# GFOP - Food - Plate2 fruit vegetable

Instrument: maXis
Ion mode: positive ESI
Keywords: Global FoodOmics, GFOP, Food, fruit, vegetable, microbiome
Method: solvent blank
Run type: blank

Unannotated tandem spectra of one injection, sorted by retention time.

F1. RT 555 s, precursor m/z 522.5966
522.597 999

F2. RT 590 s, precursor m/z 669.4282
573.485 50
575.502 48
646.426 73
646.929 57
667.400 144
669.430 999

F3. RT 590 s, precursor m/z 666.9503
87.043 999
646.422 904
647.433 933

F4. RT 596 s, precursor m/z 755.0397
125.002 22
148.999 27
175.134 20
184.074 999
185.077 23
337.161 25
573.485 49
575.503 38
625.515 22
627.532 23

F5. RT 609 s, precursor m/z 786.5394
184.073 999
185.075 42
447.293 21
505.332 26
601.510 24
662.607 126
663.615 31
784.586 78
786.536 463

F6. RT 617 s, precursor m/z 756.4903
125.003 26
184.074 999
185.077 42
200.123 25
335.155 24
337.106 36
337.165 55
417.248 48
475.289 43
533.328 36
573.492 50
575.497 71
591.372 26
627.530 36
629.551 31
649.409 34
733.499 30
756.493 774

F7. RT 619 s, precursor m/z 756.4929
87.045 51
183.042 26
184.073 979
185.077 94
189.008 31
335.144 39
337.109 48
337.167 69
417.252 35
475.290 41
533.331 43
573.488 128
574.488 31
575.505 52
627.534 37
629.544 26
631.566 62
756.492 999

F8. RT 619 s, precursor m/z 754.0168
148.999 217
184.074 999
337.101 68
337.166 98
417.241 99
475.288 64
533.326 81
573.487 110
591.377 87
603.542 65
624.509 76
625.517 172
626.525 104
627.537 113
733.479 80
733.998 76
750.503 69
751.525 162

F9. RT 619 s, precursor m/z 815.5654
99.082 34
148.997 36
184.077 111
185.078 41
186.126 47
337.106 752
338.108 158
339.108 31
389.247 49
447.291 63
467.255 32
563.379 53
575.500 50
602.488 41
621.419 49
679.463 71
737.499 32
815.559 999

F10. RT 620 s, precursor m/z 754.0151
87.045 117
148.996 300
183.041 56
184.073 999
337.108 113
337.169 66
417.250 81
533.326 66
591.385 68
603.531 73
624.499 88
625.519 223
626.518 145
627.532 90
628.540 74
733.475 57
750.520 69
751.523 235

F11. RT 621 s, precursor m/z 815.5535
117.090 24
157.102 51
175.133 37
184.074 91
186.122 26
215.147 30
337.106 163
338.108 37
447.293 42
505.334 34
563.378 39
573.493 33
575.498 47
621.417 45
679.462 50
691.524 29
795.540 29
815.561 999

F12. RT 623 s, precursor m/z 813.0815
99.082 119
117.092 131
149.000 107
184.074 999
233.175 169
337.102 385
389.260 124
447.299 163
448.299 112
563.376 158
573.482 146
575.500 119
679.466 223
684.589 171
745.469 112
795.550 162
810.601 431
